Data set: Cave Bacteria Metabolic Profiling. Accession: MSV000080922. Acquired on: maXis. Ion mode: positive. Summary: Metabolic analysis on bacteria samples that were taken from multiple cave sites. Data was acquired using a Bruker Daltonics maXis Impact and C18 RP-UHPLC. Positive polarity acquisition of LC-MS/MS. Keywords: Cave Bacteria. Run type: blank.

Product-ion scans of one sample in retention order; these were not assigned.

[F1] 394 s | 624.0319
 m/z (Th) INTENSITY
===================
 393.9706     0.032
 413.9747     0.023
 415.9703     0.026
 455.9877     0.027
 475.9936     0.029
 477.9881     0.049
 540.0054     0.129
 558.0148     0.048
 622.0295     1.000
 624.0317     0.025

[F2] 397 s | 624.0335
 m/z (Th) INTENSITY
===================
 393.9691     0.033
 413.9777     0.026
 415.9701     0.020
 455.9868     0.029
 475.9919     0.026
 477.9875     0.057
 540.0056     0.131
 558.0140     0.045
 622.0290     1.000
 624.0337     0.031

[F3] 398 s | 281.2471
 m/z (Th) INTENSITY
===================
  95.0823     0.136
 107.0876     0.365
 121.0268     0.188
 135.1201     0.102
 149.0228     1.000
 150.0271     0.249
 157.1028     0.102
 158.1060     0.107
 233.1365     0.110
 247.2473     0.104

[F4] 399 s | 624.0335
 m/z (Th) INTENSITY
===================
 327.2287     0.021
 331.9525     0.026
 393.9707     0.037
 455.9865     0.031
 475.9927     0.023
 477.9874     0.059
 540.0046     0.115
 558.0142     0.042
 622.0290     1.000
 624.0345     0.025

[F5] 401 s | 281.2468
 m/z (Th) INTENSITY
===================
  95.0881     0.071
 110.1081     0.079
 125.0971     0.068
 133.1049     0.074
 134.0983     0.083
 136.1167     0.072
 149.0228     1.000
 150.0239     0.125
 207.0985     0.071
 220.8972     0.118

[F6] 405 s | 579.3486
 m/z (Th) INTENSITY
===================
 170.0905     0.127
 179.1746     0.125
 255.2402     0.119
 301.1456     0.238
 335.2506     0.127
 514.8741     0.178
 539.4042     0.176
 576.4326     0.168
 577.4468     0.145
 579.3469     1.000

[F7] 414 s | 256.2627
 m/z (Th) INTENSITY
===================
 102.0903     0.156
 119.0839     0.139
 135.1222     0.112
 152.0662     0.097
 158.9791     0.098
 177.0921     0.094
 189.1273     0.098
 189.9989     0.129
 192.8853     0.110
 256.2625     1.000

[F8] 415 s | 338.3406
 m/z (Th) INTENSITY
===================
 109.0968     0.139
 110.1040     0.124
 159.1098     0.135
 163.1468     0.198
 248.1326     0.125
 257.2705     0.118
 295.1259     0.120
 295.1984     0.125
 303.2964     0.222
 338.3391     1.000

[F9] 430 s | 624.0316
 m/z (Th) INTENSITY
===================
 393.9678     0.028
 413.9810     0.021
 415.9726     0.024
 455.9865     0.025
 475.9930     0.023
 477.9876     0.039
 540.0061     0.128
 558.0170     0.040
 622.0287     1.000
 624.0302     0.035

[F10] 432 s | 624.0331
 m/z (Th) INTENSITY
===================
 351.9599     0.022
 393.9692     0.043
 413.9752     0.028
 455.9866     0.026
 475.9925     0.035
 477.9882     0.040
 540.0048     0.123
 558.0159     0.045
 622.0287     1.000
 624.0339     0.029

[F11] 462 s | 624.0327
 m/z (Th) INTENSITY
===================
 331.9537     0.023
 393.9698     0.041
 413.9761     0.022
 455.9856     0.029
 475.9937     0.025
 477.9889     0.061
 540.0050     0.127
 558.0144     0.039
 622.0292     1.000
 624.0335     0.021

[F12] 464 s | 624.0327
 m/z (Th) INTENSITY
===================
 393.9681     0.054
 413.9761     0.033
 455.9860     0.031
 475.9925     0.026
 477.9891     0.066
 540.0055     0.135
 541.0050     0.024
 558.0155     0.048
 622.0295     1.000
 624.0312     0.027

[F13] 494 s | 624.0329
 m/z (Th) INTENSITY
===================
 393.9701     0.029
 413.9752     0.020
 415.9724     0.020
 455.9859     0.033
 475.9933     0.030
 477.9881     0.060
 540.0046     0.128
 558.0140     0.040
 622.0286     1.000
 624.0330     0.025

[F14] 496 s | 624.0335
 m/z (Th) INTENSITY
===================
 393.9696     0.028
 413.9754     0.021
 455.9846     0.026
 475.9915     0.030
 477.9881     0.042
 540.0059     0.104
 558.0154     0.041
 622.0286     1.000
 624.0340     0.025

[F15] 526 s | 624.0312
 m/z (Th) INTENSITY
===================
 331.9525     0.022
 393.9691     0.040
 413.9765     0.026
 455.9872     0.025
 475.9939     0.029
 477.9882     0.063
 540.0047     0.139
 558.0148     0.045
 622.0290     1.000
 624.0336     0.023

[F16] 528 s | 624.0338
 m/z (Th) INTENSITY
===================
 393.9704     0.031
 413.9769     0.021
 455.9872     0.027
 475.9932     0.028
 477.9898     0.046
 540.0048     0.128
 558.0145     0.036
 622.0291     1.000
 624.0320     0.023

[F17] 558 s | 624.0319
 m/z (Th) INTENSITY
===================
 393.9699     0.033
 413.9765     0.021
 455.9857     0.038
 475.9916     0.029
 477.9879     0.050
 540.0049     0.135
 558.0156     0.048
 622.0296     1.000

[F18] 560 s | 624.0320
 m/z (Th) INTENSITY
===================
 393.9694     0.038
 413.9746     0.022
 455.9858     0.026
 475.9919     0.032
 477.9890     0.049
 540.0057     0.145
 558.0153     0.053
 622.0291     1.000
 624.0326     0.026

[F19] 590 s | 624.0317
 m/z (Th) INTENSITY
===================
 393.9706     0.032
 413.9766     0.026
 415.9706     0.031
 455.9863     0.031
 475.9924     0.037
 477.9886     0.063
 540.0048     0.139
 558.0150     0.036
 622.0290     1.000
 624.0308     0.024

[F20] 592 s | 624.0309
 m/z (Th) INTENSITY
===================
 393.9694     0.027
 413.9765     0.022
 415.9731     0.026
 455.9877     0.030
 475.9922     0.040
 477.9871     0.050
 540.0042     0.106
 541.0070     0.022
 558.0157     0.040
 622.0289     1.000

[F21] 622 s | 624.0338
 m/z (Th) INTENSITY
===================
 331.9522     0.023
 393.9701     0.036
 455.9880     0.024
 475.9922     0.033
 477.9889     0.057
 540.0050     0.139
 541.0056     0.023
 558.0144     0.056
 622.0292     1.000
 624.0339     0.026

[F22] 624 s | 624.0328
 m/z (Th) INTENSITY
===================
 393.9695     0.046
 413.9767     0.025
 455.9847     0.039
 475.9937     0.030
 477.9884     0.064
 540.0046     0.130
 558.0150     0.063
 622.0294     1.000
 624.0320     0.023

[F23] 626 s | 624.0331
 m/z (Th) INTENSITY
===================
 393.9682     0.043
 415.9735     0.022
 455.9868     0.028
 475.9925     0.021
 477.9876     0.061
 540.0048     0.113
 558.0175     0.041
 622.0294     1.000
 624.0338     0.038

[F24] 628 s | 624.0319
 m/z (Th) INTENSITY
===================
 393.9693     0.023
 413.9740     0.023
 415.9716     0.025
 455.9868     0.028
 475.9911     0.052
 477.9872     0.055
 540.0051     0.133
 558.0153     0.046
 622.0292     1.000
 624.0321     0.021

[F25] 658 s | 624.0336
 m/z (Th) INTENSITY
===================
 393.9697     0.029
 413.9761     0.020
 415.9717     0.024
 455.9868     0.025
 475.9934     0.039
 477.9896     0.051
 540.0045     0.124
 558.0160     0.044
 622.0291     1.000
 624.0320     0.028

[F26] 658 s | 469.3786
 m/z (Th) INTENSITY
===================
 161.0186     0.115
 165.8799     0.129
 262.2297     0.117
 282.8571     0.112
 307.2092     0.125
 346.2363     0.118
 367.1368     0.125
 367.7998     0.115
 428.0755     0.136
 469.3814     1.000

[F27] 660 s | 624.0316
 m/z (Th) INTENSITY
===================
 393.9702     0.029
 415.9704     0.025
 455.9851     0.028
 475.9929     0.030
 477.9889     0.055
 540.0045     0.132
 558.0154     0.044
 622.0286     1.000
 624.0305     0.035

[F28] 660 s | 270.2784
 m/z (Th) INTENSITY
===================
 102.0889     0.258
 111.0819     0.244
 119.0830     0.224
 131.0874     0.204
 133.1011     0.239
 135.0797     0.243
 179.1428     0.199
 201.1626     0.428
 258.1974     0.633
 270.2789     1.000

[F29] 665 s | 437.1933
 m/z (Th) INTENSITY
===================
 125.0972     0.205
 136.0937     0.149
 158.9950     0.153
 168.9741     0.149
 184.8897     0.402
 218.9841     0.192
 313.1624     0.169
 314.1710     0.153
 331.1744     0.176
 437.1951     1.000

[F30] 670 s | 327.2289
 m/z (Th) INTENSITY
===================
 124.0883     0.097
 137.0229     0.109
 194.1880     0.107
 196.1763     0.143
 202.1880     0.106
 228.8968     0.099
 251.1857     0.121
 284.0085     0.114
 285.2808     0.106
 327.2293     1.000

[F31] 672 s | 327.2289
 m/z (Th) INTENSITY
===================
  96.0891     0.135
 117.9631     0.132
 156.0956     0.121
 164.9291     0.113
 238.8806     0.154
 245.2327     0.125
 285.2842     0.132
 294.9112     0.113
 310.7595     0.109
 327.2289     1.000

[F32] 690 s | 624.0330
 m/z (Th) INTENSITY
===================
 331.9531     0.024
 393.9709     0.036
 413.9760     0.029
 455.9861     0.029
 475.9919     0.043
 477.9877     0.044
 540.0068     0.131
 558.0163     0.043
 622.0295     1.000
 624.0329     0.022

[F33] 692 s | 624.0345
 m/z (Th) INTENSITY
===================
 331.9556     0.022
 393.9684     0.032
 413.9751     0.025
 455.9870     0.032
 475.9945     0.027
 477.9880     0.046
 540.0048     0.149
 558.0167     0.046
 622.0292     1.000
 624.0316     0.039

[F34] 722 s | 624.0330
 m/z (Th) INTENSITY
===================
 331.9547     0.021
 393.9700     0.035
 415.9724     0.028
 455.9866     0.030
 475.9928     0.029
 477.9892     0.056
 540.0060     0.128
 558.0156     0.054
 622.0294     1.000
 624.0338     0.028

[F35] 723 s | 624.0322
 m/z (Th) INTENSITY
===================
 393.9704     0.031
 413.9758     0.021
 415.9716     0.022
 455.9881     0.032
 475.9923     0.028
 477.9876     0.052
 540.0051     0.131
 558.0159     0.040
 622.0290     1.000
 624.0320     0.026

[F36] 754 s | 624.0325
 m/z (Th) INTENSITY
===================
 393.9698     0.033
 415.9695     0.022
 455.9866     0.034
 475.9924     0.029
 477.9885     0.055
 540.0052     0.132
 558.0143     0.056
 622.0294     1.000
 624.0355     0.023

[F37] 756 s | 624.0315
 m/z (Th) INTENSITY
===================
 393.9688     0.031
 413.9750     0.023
 455.9870     0.021
 475.9930     0.032
 477.9886     0.046
 540.0052     0.133
 541.0074     0.022
 558.0160     0.048
 622.0293     1.000
 624.0332     0.021

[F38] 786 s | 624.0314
 m/z (Th) INTENSITY
===================
 393.9694     0.039
 413.9751     0.027
 415.9719     0.023
 455.9857     0.026
 475.9923     0.036
 477.9889     0.053
 540.0054     0.142
 558.0152     0.038
 622.0294     1.000
 624.0346     0.029

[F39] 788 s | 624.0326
 m/z (Th) INTENSITY
===================
 393.9695     0.033
 415.9710     0.025
 455.9855     0.030
 475.9922     0.033
 477.9880     0.055
 540.0049     0.137
 558.0138     0.050
 622.0291     1.000

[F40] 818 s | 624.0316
 m/z (Th) INTENSITY
===================
 393.9699     0.033
 413.9747     0.023
 415.9706     0.022
 455.9867     0.029
 475.9937     0.028
 477.9881     0.057
 540.0051     0.122
 558.0150     0.040
 622.0295     1.000
 624.0313     0.023

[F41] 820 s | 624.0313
 m/z (Th) INTENSITY
===================
 393.9704     0.029
 413.9765     0.025
 455.9863     0.025
 475.9930     0.031
 477.9880     0.046
 540.0048     0.127
 558.0150     0.047
 622.0284     1.000
 624.0307     0.028

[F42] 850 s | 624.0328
 m/z (Th) INTENSITY
===================
 393.9714     0.036
 415.9723     0.020
 455.9864     0.037
 477.9885     0.040
 540.0060     0.131
 558.0155     0.040
 622.0296     1.000
 624.0343     0.022

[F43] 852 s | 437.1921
 m/z (Th) INTENSITY
===================
 125.0393     0.073
 133.0659     0.074
 164.9264     0.144
 173.1361     0.082
 185.1194     0.082
 222.1280     0.093
 237.0774     0.075
 303.1199     0.107
 416.2198     0.083
 437.1916     1.000

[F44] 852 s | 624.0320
 m/z (Th) INTENSITY
===================
 393.9703     0.034
 413.9771     0.028
 415.9714     0.021
 455.9852     0.029
 475.9933     0.030
 477.9894     0.044
 540.0053     0.128
 558.0155     0.045
 622.0291     1.000
 624.0342     0.022

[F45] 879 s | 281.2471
 m/z (Th) INTENSITY
===================
  95.0871     0.092
 105.0674     0.142
 109.0988     0.153
 121.0275     0.220
 139.1131     0.097
 149.0240     1.000
 150.0277     0.301
 151.0316     0.091
 179.0868     0.097
 221.1306     0.094

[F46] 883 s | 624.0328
 m/z (Th) INTENSITY
===================
 393.9696     0.025
 413.9756     0.022
 455.9857     0.022
 475.9926     0.030
 477.9894     0.050
 540.0039     0.115
 558.0147     0.043
 622.0287     1.000
 624.0322     0.024

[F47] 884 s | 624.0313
 m/z (Th) INTENSITY
===================
 393.9688     0.026
 455.9874     0.023
 475.9906     0.033
 477.9874     0.040
 540.0038     0.128
 558.0154     0.053
 622.0286     1.000
 624.0321     0.025

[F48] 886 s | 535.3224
 m/z (Th) INTENSITY
===================
 175.0154     0.264
 213.1548     0.133
 214.0670     0.135
 219.2103     0.138
 271.2050     0.135
 282.2787     0.198
 464.3455     0.135
 487.2281     0.151
 533.3716     0.135
 535.3217     1.000

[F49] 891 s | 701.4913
 m/z (Th) INTENSITY
===================
 323.0583     0.088
 327.2270     0.603
 328.2289     0.198
 351.2513     0.337
 355.0685     0.096
 365.2346     0.094
 371.2108     0.128
 373.2312     1.000
 374.2340     0.125
 375.2455     0.227

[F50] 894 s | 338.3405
 m/z (Th) INTENSITY
===================
  95.0861     0.118
 107.0838     0.221
 109.1041     0.147
 135.1144     0.150
 181.1248     0.121
 227.1476     0.118
 273.2220     0.116
 298.3134     0.136
 299.2067     0.132
 338.3405     1.000

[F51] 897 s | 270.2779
 m/z (Th) INTENSITY
===================
 109.1009     0.309
 111.0795     0.496
 119.0831     0.378
 145.0980     0.439
 149.1347     0.313
 157.0994     0.330
 163.1366     0.352
 228.1464     0.348
 245.2340     0.344
 270.2771     1.000

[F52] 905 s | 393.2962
 m/z (Th) INTENSITY
===================
 149.0228     1.000
 150.0260     0.165
 158.9977     0.158
 170.9952     0.305
 174.9909     0.138
 184.9832     0.221
 185.0076     0.264
 189.0038     0.145
 313.1662     0.148
 349.1791     0.148

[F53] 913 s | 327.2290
 m/z (Th) INTENSITY
===================
 105.0695     0.109
 115.0772     0.098
 115.9660     0.126
 137.1301     0.088
 163.1469     0.143
 202.8726     0.091
 207.1817     0.109
 236.1541     0.102
 325.2140     0.152
 327.2277     1.000

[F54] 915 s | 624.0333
 m/z (Th) INTENSITY
===================
 393.9690     0.028
 415.9724     0.022
 455.9863     0.029
 475.9933     0.034
 477.9880     0.052
 540.0053     0.117
 541.0073     0.021
 558.0171     0.034
 622.0292     1.000
 624.0325     0.030

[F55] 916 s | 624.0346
 m/z (Th) INTENSITY
===================
 393.9701     0.041
 413.9747     0.028
 415.9727     0.029
 455.9872     0.041
 475.9943     0.038
 477.9892     0.060
 540.0070     0.175
 558.0153     0.047
 622.0297     1.000
 624.0280     0.034

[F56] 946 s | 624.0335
 m/z (Th) INTENSITY
===================
 393.9702     0.032
 413.9751     0.024
 415.9719     0.026
 455.9861     0.047
 475.9928     0.030
 477.9877     0.054
 540.0057     0.134
 558.0158     0.039
 622.0290     1.000

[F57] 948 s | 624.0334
 m/z (Th) INTENSITY
===================
 393.9700     0.033
 415.9711     0.024
 455.9865     0.028
 475.9921     0.033
 477.9875     0.059
 540.0048     0.136
 541.0069     0.020
 558.0150     0.046
 622.0289     1.000
 624.0322     0.031

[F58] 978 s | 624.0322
 m/z (Th) INTENSITY
===================
 331.9525     0.023
 393.9692     0.030
 415.9704     0.023
 455.9868     0.026
 475.9927     0.033
 477.9879     0.063
 540.0044     0.123
 558.0150     0.046
 622.0293     1.000
 624.0329     0.023

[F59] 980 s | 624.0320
 m/z (Th) INTENSITY
===================
 331.9534     0.024
 393.9709     0.041
 415.9709     0.020
 455.9857     0.028
 475.9916     0.037
 477.9882     0.069
 540.0053     0.145
 558.0159     0.043
 622.0293     1.000
 624.0311     0.029

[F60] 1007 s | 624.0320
 m/z (Th) INTENSITY
===================
 393.9697     0.026
 413.9763     0.021
 455.9869     0.027
 475.9917     0.032
 477.9879     0.051
 540.0050     0.124
 558.0147     0.041
 622.0291     1.000
 624.0329     0.021

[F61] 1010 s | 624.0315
 m/z (Th) INTENSITY
===================
 393.9703     0.035
 415.9713     0.022
 455.9861     0.027
 475.9919     0.027
 477.9880     0.046
 540.0049     0.123
 558.0145     0.041
 622.0291     1.000
 624.0313     0.025

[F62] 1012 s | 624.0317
 m/z (Th) INTENSITY
===================
 393.9694     0.031
 413.9757     0.024
 415.9715     0.020
 455.9866     0.028
 475.9930     0.036
 477.9883     0.050
 540.0052     0.120
 558.0152     0.043
 622.0288     1.000
 624.0318     0.029

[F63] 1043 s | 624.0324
 m/z (Th) INTENSITY
===================
 393.9699     0.030
 413.9770     0.020
 455.9868     0.021
 475.9935     0.031
 477.9882     0.054
 540.0054     0.121
 558.0144     0.046
 622.0290     1.000

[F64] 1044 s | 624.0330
 m/z (Th) INTENSITY
===================
 393.9700     0.030
 455.9869     0.032
 475.9927     0.040
 477.9876     0.058
 540.0045     0.126
 541.0087     0.023
 558.0153     0.049
 622.0292     1.000
 624.0325     0.025

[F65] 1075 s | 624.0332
 m/z (Th) INTENSITY
===================
 331.9532     0.020
 393.9710     0.037
 455.9861     0.028
 475.9926     0.025
 477.9883     0.055
 540.0053     0.130
 558.0162     0.042
 622.0292     1.000
 624.0341     0.028

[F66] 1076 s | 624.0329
 m/z (Th) INTENSITY
===================
 331.9539     0.026
 393.9706     0.032
 413.9775     0.023
 455.9867     0.027
 475.9931     0.029
 477.9894     0.053
 540.0051     0.145
 558.0151     0.045
 622.0295     1.000
 624.0328     0.029

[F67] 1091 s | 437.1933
 m/z (Th) INTENSITY
===================
 150.0189     0.067
 150.9699     0.064
 181.1248     0.078
 202.0518     0.071
 253.0631     0.065
 257.1842     0.067
 297.0307     0.073
 303.1194     0.110
 308.1014     0.075
 437.1912     1.000

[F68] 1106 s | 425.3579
 m/z (Th) INTENSITY
===================
 145.1053     0.150
 175.0373     0.117
 183.0452     0.106
 201.0135     0.117
 213.1270     0.108
 257.1904     0.110
 341.2125     0.106
 357.2437     0.114
 371.1615     0.108
 425.3588     1.000

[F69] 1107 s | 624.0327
 m/z (Th) INTENSITY
===================
 393.9702     0.026
 413.9744     0.023
 415.9717     0.024
 455.9880     0.029
 475.9913     0.034
 477.9894     0.055
 540.0049     0.119
 558.0151     0.048
 622.0289     1.000
 624.0304     0.028

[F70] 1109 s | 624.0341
 m/z (Th) INTENSITY
===================
 393.9699     0.033
 415.9707     0.028
 455.9843     0.036
 475.9929     0.044
 477.9876     0.051
 540.0046     0.120
 541.0079     0.022
 558.0148     0.056
 622.0290     1.000
 624.0311     0.033

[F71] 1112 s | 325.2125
 m/z (Th) INTENSITY
===================
 107.0859     0.092
 109.1029     0.178
 111.8965     0.103
 118.9667     0.111
 183.1583     0.099
 193.1199     0.118
 226.9949     0.100
 253.8353     0.103
 267.1579     0.095
 325.2126     1.000

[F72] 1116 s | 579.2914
 m/z (Th) INTENSITY
===================
 231.1405     0.054
 233.1727     0.053
 289.1327     0.053
 298.9097     0.057
 301.1410     1.000
 302.1458     0.188
 304.1645     0.058
 319.2610     0.054
 327.2297     0.130
 335.1196     0.053

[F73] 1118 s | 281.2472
 m/z (Th) INTENSITY
===================
 109.1008     0.173
 121.0287     0.217
 121.1009     0.122
 131.0820     0.112
 135.1136     0.124
 135.1351     0.106
 149.0240     1.000
 150.0273     0.239
 201.0389     0.109
 225.1339     0.127

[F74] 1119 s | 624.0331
 m/z (Th) INTENSITY
===================
 393.9691     0.029
 413.9751     0.021
 455.9856     0.026
 475.9930     0.034
 477.9883     0.059
 540.0045     0.126
 558.0161     0.046
 622.0283     1.000
 624.0315     0.022

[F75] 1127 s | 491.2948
 m/z (Th) INTENSITY
===================
 124.0896     0.139
 140.0675     0.124
 141.0680     0.127
 229.1290     0.131
 319.1609     0.133
 351.2508     0.200
 445.4130     0.172
 489.2955     0.142
 489.3588     0.137
 491.2939     1.000

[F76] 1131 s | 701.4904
 m/z (Th) INTENSITY
===================
 327.2266     0.846
 328.2296     0.182
 343.2260     0.149
 351.2487     0.275
 371.2211     0.196
 371.2558     0.145
 373.1932     0.151
 373.2308     1.000
 374.2368     0.313
 375.3214     0.173

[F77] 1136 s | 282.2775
 m/z (Th) INTENSITY
===================
  93.0713     0.618
 121.1016     0.758
 135.0866     0.584
 145.0979     0.584
 149.0215     0.517
 149.0976     0.517
 150.0257     0.773
 183.1162     0.797
 195.1166     0.725
 197.1300     1.000

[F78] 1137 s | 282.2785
 m/z (Th) INTENSITY
===================
 105.0680     0.616
 109.1021     0.506
 111.0801     0.511
 155.0866     0.657
 157.1040     0.611
 159.1143     0.581
 171.1156     0.779
 173.0976     1.000
 232.1206     0.500
 245.2197     0.552

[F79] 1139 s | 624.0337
 m/z (Th) INTENSITY
===================
 393.9697     0.023
 415.9703     0.021
 455.9871     0.029
 475.9927     0.030
 477.9888     0.049
 540.0045     0.132
 558.0149     0.042
 622.0290     1.000
 624.0333     0.026

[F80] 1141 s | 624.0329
 m/z (Th) INTENSITY
===================
 393.9702     0.040
 413.9753     0.023
 455.9867     0.030
 475.9911     0.032
 477.9881     0.042
 540.0047     0.148
 558.0155     0.051
 622.0289     1.000
 624.0349     0.025

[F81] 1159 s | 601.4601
 m/z (Th) INTENSITY
===================
 107.9661     0.110
 183.0186     0.122
 249.1513     0.099
 259.1262     0.133
 304.7162     0.106
 321.2355     0.108
 335.2000     0.099
 531.2949     0.099
 544.0620     0.110
 601.4646     1.000

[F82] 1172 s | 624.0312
 m/z (Th) INTENSITY
===================
 393.9698     0.040
 413.9758     0.023
 415.9691     0.021
 455.9849     0.027
 475.9921     0.038
 477.9897     0.067
 540.0056     0.138
 558.0154     0.042
 622.0297     1.000
 624.0315     0.021

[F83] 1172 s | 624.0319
 m/z (Th) INTENSITY
===================
 331.9519     0.027
 393.9703     0.034
 413.9773     0.022
 415.9710     0.028
 455.9886     0.031
 475.9956     0.036
 477.9883     0.062
 540.0052     0.146
 558.0171     0.053
 622.0289     1.000
